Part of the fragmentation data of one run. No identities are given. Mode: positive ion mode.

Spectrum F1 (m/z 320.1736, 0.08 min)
ion 202.913: 10000
ion 156.954: 9761
ion 198.932: 8857
ion 144.906: 8652
ion 182.922: 6943
ion 100.045: 6489
ion 112.974: 5952
ion 140.947: 5405
ion 120.959: 4333
ion 111.049: 4148
ion 154.964: 3948
ion 239.902: 3604
ion 199.891: 3311
ion 187.956: 2705
ion 231.286: 1873
ion 246.899: 1779
ion 282.008: 1630
ion 281.104: 1628
ion 165.164: 1520
ion 204.200: 1406
ion 102.917: 1324
ion 171.056: 1084

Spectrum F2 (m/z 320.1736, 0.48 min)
ion 160.905: 10000
ion 220.918: 9346
ion 126.020: 8096
ion 140.960: 7280
ion 171.978: 6528
ion 125.057: 5854
ion 202.900: 4866
ion 244.870: 4343
ion 193.060: 4231
ion 247.815: 3728
ion 100.925: 3301
ion 121.047: 2542
ion 131.990: 2228
ion 148.119: 1862
ion 198.928: 1781
ion 217.060: 1442
ion 184.894: 1287
ion 177.096: 1094
ion 237.252: 1055
ion 163.082: 1016
ion 284.784: 1016
ion 312.062: 942

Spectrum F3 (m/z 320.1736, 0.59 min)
ion 140.954: 10000
ion 148.910: 9326
ion 112.074: 9219
ion 140.907: 7026
ion 148.969: 5498
ion 121.025: 5200
ion 219.105: 5132
ion 172.037: 4548
ion 182.911: 4504
ion 201.858: 4373
ion 132.971: 3713
ion 202.905: 2585
ion 196.955: 2390
ion 159.061: 2292
ion 274.842: 2219
ion 214.853: 1893
ion 217.059: 1855
ion 197.950: 1639
ion 154.955: 1530
ion 134.113: 1460
ion 121.058: 1428
ion 139.978: 1099

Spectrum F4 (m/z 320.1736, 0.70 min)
ion 114.960: 10000
ion 160.958: 7041
ion 106.989: 6108
ion 202.918: 4089
ion 139.074: 3020
ion 203.811: 2998
ion 158.915: 2983
ion 154.985: 2747
ion 149.014: 2488
ion 125.071: 2280
ion 196.917: 1655
ion 128.087: 1395
ion 184.915: 1394
ion 198.153: 1318
ion 120.954: 976
ion 105.939: 811
ion 200.100: 784
ion 207.081: 782
ion 119.160: 754
ion 193.988: 750
ion 217.168: 717

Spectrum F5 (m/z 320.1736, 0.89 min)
ion 173.948: 10000
ion 132.905: 8838
ion 144.914: 8784
ion 120.952: 5498
ion 160.893: 5483
ion 118.077: 4973
ion 140.968: 3728
ion 104.958: 3635
ion 198.926: 3345
ion 198.886: 2974
ion 136.996: 2878
ion 159.929: 2869
ion 100.966: 2678
ion 149.057: 2330
ion 202.912: 2260
ion 132.961: 1833
ion 207.916: 1537
ion 168.995: 1193
ion 176.900: 1055
ion 151.155: 1050
ion 220.930: 1040
ion 196.929: 972

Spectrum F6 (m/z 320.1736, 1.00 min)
ion 125.064: 10000
ion 164.925: 8950
ion 138.986: 8560
ion 184.906: 8232
ion 174.030: 7021
ion 164.046: 6431
ion 129.014: 6045
ion 171.932: 5547
ion 117.926: 4651
ion 218.920: 4307
ion 137.988: 3535
ion 156.864: 3398
ion 153.916: 2825
ion 167.074: 2822
ion 202.900: 2812
ion 168.929: 2800
ion 198.950: 2651
ion 230.068: 2551
ion 170.931: 2417
ion 203.043: 2394
ion 149.141: 2212
ion 164.082: 1948

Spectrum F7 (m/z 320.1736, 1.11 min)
ion 188.905: 10000
ion 134.056: 5952
ion 202.906: 3459
ion 182.893: 3328
ion 110.980: 3145
ion 116.917: 2747
ion 133.073: 2622
ion 108.966: 2219
ion 135.982: 2039
ion 179.910: 2019
ion 244.075: 1793
ion 127.872: 1682
ion 201.916: 1681
ion 293.754: 1660
ion 200.922: 1349
ion 161.067: 1160
ion 105.015: 809
ion 211.074: 781
ion 148.957: 739
ion 258.996: 737
ion 297.678: 736
ion 301.105: 731

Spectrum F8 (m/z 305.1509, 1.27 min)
ion 128.996: 10000
ion 114.977: 8857
ion 151.997: 8813
ion 153.074: 8218
ion 123.962: 7119
ion 154.015: 6489
ion 102.979: 6309
ion 116.999: 6240
ion 130.996: 5928
ion 128.939: 5913
ion 145.021: 5854
ion 159.019: 5850
ion 156.032: 5132
ion 157.024: 5005
ion 149.984: 4338
ion 112.968: 3867
ion 165.958: 3860
ion 198.932: 3582
ion 101.013: 3489
ion 103.989: 3362
ion 185.052: 3203
ion 144.018: 3145

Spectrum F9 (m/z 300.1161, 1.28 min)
ion 108.961: 10000
ion 138.967: 9458
ion 202.904: 7021
ion 120.982: 6431
ion 110.960: 6113
ion 114.065: 5024
ion 139.016: 4817
ion 189.046: 4480
ion 143.992: 3972
ion 146.995: 3879
ion 148.991: 3643
ion 175.058: 3525
ion 218.076: 3440
ion 167.020: 3037
ion 147.992: 2859
ion 204.060: 2837
ion 111.967: 2751
ion 124.942: 2610
ion 139.987: 2600
ion 139.954: 2238
ion 181.041: 2100
ion 112.969: 2097

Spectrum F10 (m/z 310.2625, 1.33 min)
ion 139.086: 10000
ion 156.889: 6289
ion 122.063: 2944
ion 167.112: 2837
ion 188.926: 2461
ion 134.894: 2391
ion 151.903: 2163
ion 180.922: 2094
ion 147.019: 2061
ion 112.116: 1979
ion 164.081: 1698
ion 205.819: 1613
ion 142.948: 1595
ion 116.082: 1573
ion 144.914: 1482
ion 180.867: 1454
ion 234.941: 1162
ion 114.995: 1105
ion 178.948: 1066
ion 191.080: 997
ion 202.915: 977
ion 124.074: 939

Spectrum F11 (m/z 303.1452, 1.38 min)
ion 157.028: 10000
ion 143.010: 6338
ion 155.014: 5903
ion 101.985: 5205
ion 154.012: 4136
ion 125.989: 3850
ion 127.996: 3733
ion 123.082: 3389
ion 114.975: 2505
ion 140.998: 2463
ion 128.995: 2233
ion 164.993: 2220
ion 145.021: 2147
ion 131.008: 2013
ion 184.050: 1875
ion 115.985: 1846
ion 185.914: 1812
ion 109.966: 1801
ion 151.997: 1782
ion 175.906: 1631
ion 144.022: 1620
ion 113.990: 1578

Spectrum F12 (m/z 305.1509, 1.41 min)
ion 157.028: 10000
ion 128.994: 7661
ion 145.017: 7002
ion 144.016: 3691
ion 183.041: 3640
ion 143.012: 3435
ion 151.996: 2783
ion 131.008: 2700
ion 100.967: 2583
ion 126.981: 2413
ion 154.008: 2401
ion 114.978: 2396
ion 155.018: 2323
ion 184.049: 2091
ion 118.876: 2067
ion 116.995: 1809
ion 101.985: 1619
ion 156.012: 1617
ion 115.998: 1554
ion 179.012: 1442
ion 100.926: 1400
ion 140.999: 1355

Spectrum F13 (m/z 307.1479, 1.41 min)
ion 130.988: 10000
ion 122.060: 8218
ion 139.091: 6338
ion 159.021: 5220
ion 132.988: 4326
ion 124.075: 3613
ion 112.111: 3567
ion 110.092: 3262
ion 184.908: 3206
ion 103.983: 3115
ion 147.009: 3081
ion 126.913: 2795
ion 127.975: 2622
ion 145.007: 2617
ion 171.024: 2554
ion 113.965: 2520
ion 129.141: 2341
ion 130.899: 2179
ion 120.079: 1992
ion 157.003: 1897
ion 207.008: 1876
ion 155.112: 1627

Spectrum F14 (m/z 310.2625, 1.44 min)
ion 112.114: 10000
ion 139.089: 4558
ion 122.061: 3938
ion 124.074: 3667
ion 112.076: 2664
ion 140.090: 2428
ion 113.949: 2350
ion 151.054: 2139
ion 148.068: 1973
ion 130.978: 1884
ion 110.098: 1788
ion 152.106: 1753
ion 139.920: 1510
ion 149.112: 1434
ion 103.052: 1376
ion 115.084: 1344
ion 190.050: 1282
ion 163.132: 1154
ion 137.052: 1144
ion 110.061: 1117
ion 237.821: 1071
ion 113.069: 916

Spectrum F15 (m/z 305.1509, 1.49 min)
ion 145.003: 10000
ion 157.029: 9160
ion 151.998: 8320
ion 183.049: 7339
ion 128.991: 7183
ion 116.998: 5776
ion 138.914: 5518
ion 185.036: 4336
ion 127.991: 3765
ion 130.996: 2908
ion 161.063: 2546
ion 181.033: 2537
ion 180.998: 2500
ion 143.015: 2384
ion 147.033: 2247
ion 129.985: 2189
ion 164.995: 2188
ion 108.040: 2164
ion 144.022: 2118
ion 125.982: 2101
ion 186.071: 2069
ion 114.995: 2065

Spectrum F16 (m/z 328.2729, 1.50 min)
ion 139.091: 10000
ion 150.125: 6133
ion 112.111: 4788
ion 179.116: 3828
ion 115.087: 3628
ion 198.834: 2793
ion 136.039: 2781
ion 153.106: 2639
ion 224.876: 2451
ion 192.063: 2050
ion 123.063: 1631
ion 120.083: 1489
ion 156.887: 1377
ion 185.011: 1361
ion 133.916: 1207
ion 112.894: 909
ion 108.079: 830
ion 111.099: 633
ion 151.082: 575
ion 236.014: 550
ion 151.047: 526
ion 122.981: 488

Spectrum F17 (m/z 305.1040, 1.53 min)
ion 138.091: 10000
ion 275.140: 3845
ion 112.111: 2457
ion 199.944: 1387
ion 107.936: 1384
ion 151.101: 1212
ion 225.815: 1092
ion 153.092: 989
ion 296.857: 989
ion 167.920: 982
ion 287.844: 974
ion 106.895: 966

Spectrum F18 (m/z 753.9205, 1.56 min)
ion 174.896: 10000
ion 406.854: 5898
ion 212.853: 5474
ion 405.971: 4697
ion 156.886: 4119
ion 292.822: 4094
ion 288.927: 3606
ion 541.902: 3123
ion 250.091: 3062
ion 254.864: 2062
ion 176.893: 1891
ion 543.907: 1511
ion 388.844: 1454
ion 158.888: 1431
ion 274.807: 1426
ion 407.967: 1301
ion 406.990: 1262
ion 523.882: 1100
ion 387.968: 981
ion 423.982: 976
ion 542.627: 923
ion 426.861: 909

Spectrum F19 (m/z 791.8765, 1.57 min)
ion 174.895: 10000
ion 212.851: 9556
ion 156.884: 7104
ion 368.728: 4253
ion 541.904: 4111
ion 423.986: 3440
ion 583.911: 3076
ion 542.613: 2961
ion 405.968: 2932
ion 637.925: 2510
ion 352.762: 2150
ion 722.696: 1826
ion 438.714: 1771
ion 274.815: 1753
ion 410.732: 1705
ion 542.926: 1667
ion 332.815: 1661
ion 176.895: 1658
ion 655.938: 1648
ion 673.952: 1522
ion 486.656: 1489
ion 224.930: 1484

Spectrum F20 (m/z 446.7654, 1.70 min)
ion 212.853: 10000
ion 214.851: 1862
ion 174.896: 1843
ion 352.751: 500
ion 156.889: 295
ion 158.886: 282
ion 314.941: 240
ion 250.802: 220
ion 112.893: 219
ion 252.798: 203

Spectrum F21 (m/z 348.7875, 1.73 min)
ion 212.852: 10000
ion 105.043: 959
ion 105.062: 865
ion 337.244: 830
ion 237.906: 633
ion 137.867: 616
ion 213.798: 561
ion 197.234: 555
ion 341.366: 555
ion 230.284: 516
ion 297.787: 516
ion 236.995: 508

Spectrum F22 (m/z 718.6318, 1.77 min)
ion 212.854: 10000
ion 330.776: 4858
ion 214.851: 1746
ion 332.775: 1526
ion 348.791: 953
ion 448.696: 880
ion 368.731: 684
ion 174.897: 628
ion 450.697: 437
ion 124.927: 364
ion 122.925: 324
ion 566.605: 308
ion 682.528: 295
ion 350.789: 290
ion 292.819: 260
ion 334.763: 253
ion 250.814: 247
ion 564.602: 239
ion 370.727: 235
ion 488.668: 201

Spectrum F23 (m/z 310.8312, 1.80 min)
ion 112.110: 10000
ion 110.065: 6509
ion 174.892: 4011
ion 156.888: 3940
ion 189.835: 1786
ion 146.071: 1583
ion 212.848: 1310
ion 251.198: 1083
ion 268.974: 1001
ion 122.058: 945
ion 107.981: 832
ion 167.136: 832
ion 162.935: 785
ion 204.240: 731
ion 216.031: 730

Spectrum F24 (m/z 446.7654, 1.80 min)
ion 212.853: 10000
ion 214.850: 2147
ion 174.895: 1272
ion 213.853: 226

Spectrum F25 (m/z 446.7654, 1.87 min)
ion 212.853: 10000
ion 214.852: 2349
ion 174.897: 1350
ion 234.835: 370
ion 352.748: 266
ion 115.091: 229

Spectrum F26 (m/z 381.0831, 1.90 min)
ion 212.856: 10000
ion 214.851: 5908
ion 189.813: 2242
ion 112.110: 1892
ion 147.021: 1685
ion 255.038: 1500
ion 254.216: 1490
ion 127.147: 1487
ion 131.057: 1476
ion 300.906: 1372
ion 350.821: 1366
ion 307.756: 1266
ion 119.052: 1261
ion 188.168: 1261
ion 116.925: 1180
ion 184.038: 1168
ion 319.782: 1168
ion 148.189: 1164
ion 114.083: 1163
ion 164.907: 1163
ion 140.908: 1161
ion 248.843: 1160

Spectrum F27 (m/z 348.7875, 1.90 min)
ion 212.854: 10000
ion 209.082: 3931
ion 170.842: 1392
ion 331.216: 1141
ion 337.200: 1090
ion 209.123: 1058
ion 216.799: 1041
ion 191.917: 1025
ion 171.963: 908
ion 116.957: 842
ion 301.294: 833
ion 264.243: 826
ion 282.316: 815
ion 122.841: 815
ion 303.668: 788
ion 206.804: 761
ion 132.048: 735
ion 202.859: 732

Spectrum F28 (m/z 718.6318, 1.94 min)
ion 212.852: 10000
ion 330.775: 4709
ion 214.848: 2104
ion 332.777: 1158
ion 368.736: 815
ion 448.698: 654
ion 174.899: 526
ion 370.734: 380
ion 450.701: 367
ion 176.898: 320
ion 386.746: 270
ion 348.787: 261
ion 292.823: 260
ion 566.613: 237
ion 388.722: 215

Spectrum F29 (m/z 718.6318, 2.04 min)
ion 212.852: 10000
ion 330.774: 4578
ion 214.852: 2676
ion 368.730: 1038
ion 448.699: 930
ion 332.776: 925
ion 174.895: 809
ion 450.700: 516
ion 274.801: 396
ion 176.902: 341
ion 348.786: 303
ion 466.708: 273
ion 488.656: 221
ion 682.533: 217
ion 568.622: 200

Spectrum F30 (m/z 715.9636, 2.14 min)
ion 368.892: 10000
ion 288.931: 9751
ion 350.884: 8643
ion 212.852: 8589
ion 156.886: 8271
ion 174.896: 7578
ion 252.907: 6763
ion 270.923: 6196
ion 236.854: 6025
ion 405.972: 5542
ion 254.866: 4009
ion 386.910: 3350
ion 350.005: 3088
ion 368.019: 2930
ion 330.774: 2372
ion 158.880: 2170
ion 370.906: 1882
ion 407.985: 1858
ion 406.974: 1841
ion 228.905: 1833
ion 369.900: 1727
ion 320.880: 1721

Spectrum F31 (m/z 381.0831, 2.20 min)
ion 136.061: 10000
ion 220.922: 6118
ion 112.114: 4587
ion 268.948: 4080
ion 119.041: 3201
ion 200.902: 2377
ion 196.056: 2211
ion 244.914: 1796
ion 103.051: 1752
ion 202.905: 1571
ion 184.892: 1293
ion 219.929: 1052
ion 218.947: 900
ion 134.930: 761
ion 260.119: 698
ion 261.212: 680
ion 110.075: 662
ion 196.095: 612
ion 224.922: 560
ion 312.081: 482
ion 137.142: 478
ion 118.055: 475

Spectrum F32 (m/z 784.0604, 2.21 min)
ion 340.001: 10000
ion 312.930: 6567
ion 350.006: 6533
ion 330.938: 6440
ion 312.055: 6411
ion 330.063: 6279
ion 178.085: 5674
ion 368.016: 5503
ion 437.977: 5288
ion 465.991: 4749
ion 204.061: 4351
ion 447.987: 3545
ion 250.095: 3369
ion 150.052: 2827
ion 369.028: 2551
ion 302.038: 2172
ion 479.984: 2083
ion 222.082: 1962
ion 434.715: 1855
ion 351.007: 1813
ion 331.067: 1809
ion 232.963: 1733

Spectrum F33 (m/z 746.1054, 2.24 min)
ion 302.044: 10000
ion 136.062: 3477
ion 320.055: 3386
ion 150.057: 3259
ion 303.047: 1591
ion 108.044: 1537
ion 400.027: 1068
ion 312.050: 791
ion 204.066: 745
ion 178.090: 635
ion 276.067: 569
ion 151.059: 550
ion 176.992: 435
ion 410.032: 420
ion 428.035: 392
ion 594.012: 385
ion 222.077: 346
ion 508.002: 339
ion 489.990: 316
ion 321.055: 316
ion 401.026: 294
ion 284.033: 289

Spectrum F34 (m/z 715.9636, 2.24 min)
ion 368.896: 10000
ion 156.887: 6602
ion 288.927: 4851
ion 503.946: 4177
ion 252.901: 3496
ion 174.894: 3318
ion 405.977: 2805
ion 236.858: 2610
ion 485.945: 2554
ion 350.885: 2030
ion 254.865: 2013
ion 350.004: 1868
ion 368.016: 1272
ion 369.014: 1212
ion 386.916: 1204
ion 230.901: 1127
ion 290.909: 1116
ion 256.867: 1110
ion 270.911: 1094
ion 158.881: 1082
ion 487.942: 973
ion 330.776: 906

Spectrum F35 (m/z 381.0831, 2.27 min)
ion 202.910: 10000
ion 112.115: 6812
ion 220.920: 6025
ion 136.063: 5239
ion 200.919: 3933
ion 244.891: 1825
ion 140.927: 1821
ion 228.149: 1754
ion 306.014: 1448
ion 120.055: 1366
ion 177.001: 1230
ion 108.045: 1191
ion 306.990: 1082
ion 251.796: 1068
ion 136.932: 1006
ion 186.915: 955
ion 192.969: 842
ion 153.131: 659
ion 108.064: 617
ion 162.907: 614
ion 212.856: 549
ion 129.091: 516

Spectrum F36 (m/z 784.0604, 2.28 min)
ion 340.000: 10000
ion 350.007: 7905
ion 330.941: 6562
ion 178.085: 3440
ion 368.021: 2949
ion 312.928: 2888
ion 330.060: 2810
ion 312.055: 2742
ion 341.000: 2573
ion 150.058: 2257
ion 447.991: 2117
ion 465.997: 2014
ion 437.974: 1995
ion 302.045: 1921
ion 631.971: 1635
ion 179.092: 1478
ion 216.907: 1467
ion 204.075: 1429
ion 331.061: 1345
ion 250.096: 1333
ion 221.096: 1283
ion 214.948: 1281

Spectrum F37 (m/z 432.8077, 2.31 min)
ion 216.895: 10000
ion 167.081: 7383
ion 136.064: 6328
ion 131.081: 6016
ion 214.074: 5854
ion 282.871: 4631
ion 101.069: 4536
ion 345.014: 3987
ion 156.882: 3982
ion 320.071: 3784
ion 284.017: 3674
ion 204.071: 3501
ion 122.952: 3452
ion 150.057: 3372
ion 137.064: 3293
ion 298.929: 2869
ion 234.865: 2156
ion 167.837: 1895
ion 288.954: 1890
ion 252.878: 1884
ion 222.080: 1813
ion 164.068: 1689

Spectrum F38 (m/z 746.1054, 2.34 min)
ion 302.045: 10000
ion 136.062: 3884
ion 150.057: 3467
ion 320.054: 3337
ion 400.024: 1483
ion 303.048: 1245
ion 108.046: 1242
ion 204.066: 835
ion 276.066: 829
ion 178.087: 604
ion 151.056: 542
ion 222.075: 528
ion 594.021: 526
ion 410.029: 510
ion 312.052: 491
ion 514.050: 406
ion 330.059: 392
ion 176.994: 319
ion 321.058: 302
ion 258.052: 301
ion 428.041: 298
ion 137.065: 287

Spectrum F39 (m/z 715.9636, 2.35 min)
ion 368.896: 10000
ion 288.932: 5767
ion 156.886: 5703
ion 174.896: 4780
ion 350.880: 3411
ion 254.865: 3103
ion 350.004: 2581
ion 290.928: 2119
ion 252.913: 2020
ion 405.975: 1956
ion 250.082: 1636
ion 485.947: 1527
ion 270.915: 1346
ion 176.894: 1180
ion 178.032: 1088
ion 252.024: 1022
ion 240.896: 980
ion 368.033: 966
ion 370.905: 854
ion 523.876: 800
ion 635.996: 781
ion 407.980: 746

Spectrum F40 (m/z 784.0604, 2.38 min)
ion 330.937: 10000
ion 340.001: 8848
ion 368.021: 4707
ion 330.067: 4382
ion 160.075: 4312
ion 465.993: 3494
ion 222.072: 3408
ion 447.988: 3357
ion 437.974: 3340
ion 350.010: 3281
ion 312.931: 3049
ion 204.068: 2983
ion 178.087: 2372
ion 341.000: 2343
ion 250.095: 2167
ion 357.024: 2104
ion 631.990: 2091
ion 312.050: 1942
ion 150.055: 1925
ion 302.047: 1899
ion 332.939: 1713
ion 534.006: 1553

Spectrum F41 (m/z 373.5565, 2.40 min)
ion 136.063: 10000
ion 108.046: 3384
ion 200.923: 1415
ion 137.063: 863
ion 109.048: 757
ion 136.933: 682
ion 119.039: 678
ion 302.043: 446
ion 148.041: 426
ion 120.043: 424
ion 204.069: 421
ion 182.910: 389
ion 107.026: 364
ion 130.068: 312
ion 125.072: 297
ion 150.056: 265
ion 121.040: 261
ion 186.076: 255
ion 222.079: 242
ion 202.908: 223
ion 198.879: 209
ion 120.953: 207

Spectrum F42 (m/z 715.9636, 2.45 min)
ion 156.885: 10000
ion 368.898: 5688
ion 174.894: 2656
ion 252.906: 2367
ion 158.887: 2365
ion 270.915: 2120
ion 288.930: 2061
ion 350.883: 2001
ion 368.016: 1993
ion 485.941: 1727
ion 236.854: 1320
ion 320.868: 1320
ion 386.905: 1207
ion 370.884: 1121
ion 296.955: 1101
ion 272.909: 1089
ion 362.925: 1072
ion 290.929: 1068
ion 312.054: 988
ion 218.902: 951
ion 332.868: 946
ion 711.924: 914

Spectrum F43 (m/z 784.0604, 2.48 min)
ion 340.003: 10000
ion 330.938: 8057
ion 330.065: 4917
ion 350.003: 4731
ion 178.087: 3892
ion 312.931: 3792
ion 302.050: 3347
ion 312.048: 3313
ion 357.025: 3284
ion 368.018: 3284
ion 437.983: 3252
ion 204.067: 3237
ion 250.097: 2896
ion 465.991: 2517
ion 160.077: 2330
ion 222.088: 2247
ion 298.984: 2183
ion 669.043: 2087
ion 419.971: 1857
ion 631.973: 1826
ion 320.046: 1725
ion 331.939: 1671

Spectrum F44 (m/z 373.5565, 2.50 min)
ion 136.062: 10000
ion 108.045: 4951
ion 119.035: 1218
ion 200.923: 904
ion 136.935: 889
ion 182.908: 772
ion 109.049: 726
ion 137.065: 587
ion 159.065: 497
ion 176.067: 483
ion 123.054: 461
ion 102.942: 386
ion 125.075: 383
ion 151.058: 379
ion 150.059: 377
ion 176.997: 362
ion 107.049: 343
ion 178.949: 287
ion 121.071: 255
ion 302.050: 249
ion 204.067: 240
ion 117.056: 238

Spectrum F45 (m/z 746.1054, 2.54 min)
ion 302.044: 10000
ion 136.063: 4055
ion 150.056: 3708
ion 320.056: 2646
ion 303.051: 1202
ion 204.068: 1042
ion 108.046: 979
ion 276.065: 897
ion 400.019: 866
ion 312.052: 724
ion 410.028: 630
ion 176.993: 615
ion 178.085: 526
ion 321.055: 440
ion 594.023: 420
ion 428.047: 399
ion 137.067: 377
ion 304.049: 356
ion 437.099: 346
ion 496.034: 341
ion 258.058: 291
ion 301.057: 273

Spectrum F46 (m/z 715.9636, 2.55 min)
ion 174.899: 10000
ion 368.897: 7915
ion 156.885: 4282
ion 252.908: 3667
ion 270.919: 3308
ion 405.968: 3186
ion 350.879: 2629
ion 250.091: 2349
ion 351.014: 2316
ion 288.932: 2212
ion 290.931: 2084
ion 236.854: 1974
ion 564.885: 1970
ion 288.047: 1780
ion 544.850: 1692
ion 320.871: 1617
ion 440.793: 1522
ion 136.057: 1467
ion 370.886: 1461
ion 229.120: 1440
ion 351.888: 1342
ion 254.908: 1288

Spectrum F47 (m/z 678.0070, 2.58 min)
ion 330.065: 10000
ion 330.946: 9175
ion 350.001: 5947
ion 174.015: 3960
ion 216.906: 3572
ion 312.932: 3562
ion 312.055: 3081
ion 136.064: 2133
ion 134.982: 2092
ion 214.955: 2074
ion 368.020: 2070
ion 232.960: 1859
ion 410.897: 1803
ion 129.141: 1610
ion 482.777: 1216
ion 252.981: 1195
ion 447.993: 1172
ion 232.085: 1110
ion 410.952: 992
ion 216.087: 947
ion 467.322: 938
ion 569.714: 923

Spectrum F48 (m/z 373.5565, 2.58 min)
ion 136.062: 10000
ion 108.046: 4561
ion 200.922: 1274
ion 109.049: 729
ion 136.933: 676
ion 137.069: 547
ion 125.065: 482
ion 119.033: 471
ion 218.930: 466
ion 204.060: 447
ion 220.923: 335
ion 122.988: 324
ion 122.061: 320
ion 182.907: 312
ion 320.054: 304
ion 201.920: 303
ion 149.023: 299
ion 149.049: 292
ion 176.073: 290
ion 198.880: 266
ion 130.064: 261
ion 121.050: 255

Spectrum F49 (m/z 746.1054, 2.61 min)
ion 302.044: 10000
ion 136.062: 3516
ion 150.055: 2603
ion 320.054: 2323
ion 303.047: 1667
ion 400.021: 1179
ion 108.045: 1047
ion 204.065: 1036
ion 312.054: 859
ion 276.067: 790
ion 321.059: 607
ion 178.087: 573
ion 222.074: 521
ion 410.029: 418
ion 151.061: 397
ion 594.010: 376
ion 176.996: 358
ion 304.049: 327
ion 137.064: 300
ion 330.066: 287
ion 514.046: 273
ion 508.007: 271

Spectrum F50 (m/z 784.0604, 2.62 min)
ion 330.946: 10000
ion 368.016: 9629
ion 204.067: 8066
ion 437.971: 7817
ion 340.003: 6626
ion 350.008: 6445
ion 357.034: 6133
ion 178.088: 5718
ion 447.992: 5029
ion 214.949: 4136
ion 150.058: 3616
ion 465.997: 3547
ion 312.935: 3391
ion 302.041: 3359
ion 340.997: 3113
ion 136.064: 2786
ion 359.011: 2661
ion 283.093: 2566
ion 410.914: 2551
ion 330.054: 2416
ion 222.081: 2363
ion 312.053: 2286

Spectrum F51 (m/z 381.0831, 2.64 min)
ion 220.920: 10000
ion 202.909: 7017
ion 123.056: 3906
ion 200.921: 3579
ion 136.059: 3452
ion 137.063: 2693
ion 201.920: 2302
ion 108.050: 2119
ion 174.959: 1733
ion 113.118: 1589
ion 186.908: 1542
ion 163.048: 1455
ion 162.903: 1440
ion 178.079: 1281
ion 236.978: 1277
ion 265.821: 1252
ion 150.064: 1210
ion 322.856: 1195
ion 118.063: 1138
ion 245.872: 1115
ion 216.905: 998
ion 183.918: 830

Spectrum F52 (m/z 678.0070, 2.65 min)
ion 216.907: 10000
ion 350.005: 9443
ion 312.048: 7065
ion 330.939: 7056
ion 136.063: 6709
ion 447.997: 4832
ion 368.017: 4631
ion 330.060: 4561
ion 174.018: 4558
ion 232.079: 3953
ion 545.784: 3623
ion 392.889: 3545
ion 135.986: 3513
ion 232.965: 3323
ion 354.923: 3213
ion 411.910: 3066
ion 410.902: 3032
ion 331.067: 2903
ion 294.160: 2788
ion 270.036: 2415
ion 465.975: 2223
ion 370.019: 2208

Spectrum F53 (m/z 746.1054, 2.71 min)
ion 302.045: 10000
ion 136.062: 4224
ion 150.056: 3564
ion 320.056: 3352
ion 303.048: 1401
ion 400.017: 1098
ion 108.046: 1083
ion 178.089: 951
ion 276.066: 767
ion 204.069: 716
ion 321.059: 595
ion 258.055: 534
ion 312.056: 481
ion 410.030: 449
ion 222.076: 394
ion 594.018: 385
ion 330.063: 380
ion 176.993: 320
ion 304.051: 307
ion 428.038: 277
ion 137.064: 261
ion 489.992: 237

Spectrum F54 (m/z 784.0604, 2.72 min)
ion 330.939: 10000
ion 340.000: 5210
ion 312.931: 4443
ion 178.090: 3074
ion 330.070: 2910
ion 368.019: 2671
ion 350.007: 2603
ion 447.987: 2494
ion 296.004: 2238
ion 216.909: 2198
ion 312.056: 2113
ion 222.076: 2068
ion 150.061: 1968
ion 136.062: 1938
ion 302.038: 1914
ion 437.975: 1816
ion 466.003: 1709
ion 418.993: 1666
ion 389.891: 1525
ion 205.064: 1516
ion 465.291: 1516
ion 211.078: 1492

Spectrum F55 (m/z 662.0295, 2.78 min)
ion 314.962: 10000
ion 200.934: 7046
ion 198.975: 2507
ion 335.033: 2439
ion 136.063: 2372
ion 394.936: 2218
ion 212.841: 2214
ion 312.047: 1936
ion 176.997: 1912
ion 330.066: 1890
ion 296.953: 1775
ion 315.972: 1749
ion 256.953: 1576
ion 433.013: 1573
ion 352.828: 1571
ion 432.007: 1552
ion 314.795: 1548
ion 105.069: 1459
ion 334.024: 1415
ion 298.905: 1331
ion 186.124: 1250
ion 183.111: 1211

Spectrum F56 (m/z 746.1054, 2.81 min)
ion 302.044: 10000
ion 136.062: 3030
ion 150.056: 2932
ion 320.058: 2927
ion 400.024: 1404
ion 303.049: 1345
ion 108.047: 1273
ion 204.069: 889
ion 276.065: 799
ion 312.051: 735
ion 151.058: 599
ion 410.029: 557
ion 428.038: 538
ion 178.089: 444
ion 176.994: 443
ion 222.079: 420
ion 489.996: 358
ion 321.056: 352
ion 258.051: 351
ion 304.046: 320
ion 137.062: 291
ion 330.067: 266

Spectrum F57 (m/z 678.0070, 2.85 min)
ion 330.942: 10000
ion 312.052: 8535
ion 136.061: 6216
ion 330.064: 5210
ion 447.995: 4502
ion 216.909: 3459
ion 365.687: 3235
ion 232.096: 3164
ion 228.910: 3162
ion 351.998: 2959
ion 422.927: 2404
ion 350.013: 2262
ion 174.012: 2216
ion 205.059: 2113
ion 320.105: 2069
ion 527.253: 2046
ion 504.724: 1937
ion 412.739: 1879
ion 466.990: 1755
ion 351.010: 1630
ion 234.899: 1602
ion 396.898: 1561

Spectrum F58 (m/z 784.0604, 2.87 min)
ion 330.944: 10000
ion 136.063: 7271
ion 330.056: 7090
ion 350.009: 5557
ion 437.975: 3750
ion 302.040: 2554
ion 313.054: 2244
ion 222.079: 2151
ion 312.046: 2094
ion 339.994: 2006
ion 150.055: 1918
ion 242.018: 1893
ion 320.056: 1890
ion 631.978: 1836
ion 671.893: 1665
ion 465.989: 1632
ion 688.070: 1494
ion 357.024: 1390
ion 341.008: 1389
ion 482.777: 1346
ion 376.912: 1304
ion 250.094: 1265

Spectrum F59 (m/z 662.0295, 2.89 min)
ion 314.970: 10000
ion 330.059: 5767
ion 136.065: 4521
ion 120.964: 3313
ion 394.934: 3252
ion 334.042: 3196
ion 296.952: 2856
ion 526.739: 2291
ion 204.089: 2169
ion 214.072: 2125
ion 272.938: 1847
ion 107.006: 1787
ion 198.979: 1742
ion 331.010: 1658
ion 138.072: 1588
ion 463.720: 1583
ion 313.056: 1569
ion 304.932: 1382
ion 232.083: 1344
ion 505.961: 1342
ion 302.878: 1266
ion 272.996: 1254

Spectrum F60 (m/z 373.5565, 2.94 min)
ion 136.063: 10000
ion 108.044: 3665
ion 119.036: 1017
ion 137.067: 756
ion 109.049: 525
ion 204.070: 453
ion 106.032: 397
ion 200.921: 397
ion 176.997: 390
ion 136.929: 379
ion 121.049: 355
ion 125.074: 302
ion 240.082: 298
ion 264.860: 256
ion 162.080: 250
ion 159.068: 213
ion 338.854: 212
ion 148.058: 206

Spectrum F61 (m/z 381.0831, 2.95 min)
ion 136.063: 10000
ion 220.915: 8218
ion 202.910: 5522
ion 108.046: 5044
ion 282.876: 3567
ion 136.927: 2656
ion 112.113: 2374
ion 280.886: 1973
ion 203.100: 1835
ion 260.907: 1782
ion 150.061: 1749
ion 186.912: 1713
ion 244.916: 1691
ion 312.048: 1614
ion 182.908: 1597
ion 254.849: 1449
ion 203.914: 1448
ion 122.065: 1400
ion 106.949: 1326
ion 304.845: 1295
ion 200.923: 1214
ion 260.862: 1146

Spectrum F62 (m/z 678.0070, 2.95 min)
ion 330.061: 10000
ion 312.046: 7207
ion 136.057: 7007
ion 177.001: 4138
ion 350.008: 4094
ion 397.179: 3152
ion 447.982: 3074
ion 331.057: 2710
ion 214.065: 2164
ion 174.021: 1932
ion 465.995: 1924
ion 312.915: 1888
ion 531.963: 1803
ion 214.947: 1761
ion 175.011: 1686
ion 446.856: 1680
ion 368.024: 1632
ion 298.899: 1500
ion 418.959: 1487
ion 502.786: 1486
ion 410.892: 1469
ion 366.913: 1353

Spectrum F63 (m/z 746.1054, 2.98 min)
ion 302.046: 10000
ion 150.056: 3232
ion 136.063: 2576
ion 320.056: 2155
ion 108.047: 1620
ion 400.023: 1093
ion 204.065: 1039
ion 303.049: 887
ion 276.064: 731
ion 178.089: 654
ion 312.053: 512
ion 258.059: 507
ion 176.996: 493
ion 151.058: 344
ion 222.075: 309
ion 410.026: 307
ion 321.057: 294
ion 330.055: 232
ion 577.099: 231
ion 137.064: 224
ion 594.024: 215
ion 398.046: 201

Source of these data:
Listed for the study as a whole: Human, Rat, Mouse, Monkey
Acquired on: 6530 QTOF/MS
Time: 4 h
Material: liver microsomes
Study: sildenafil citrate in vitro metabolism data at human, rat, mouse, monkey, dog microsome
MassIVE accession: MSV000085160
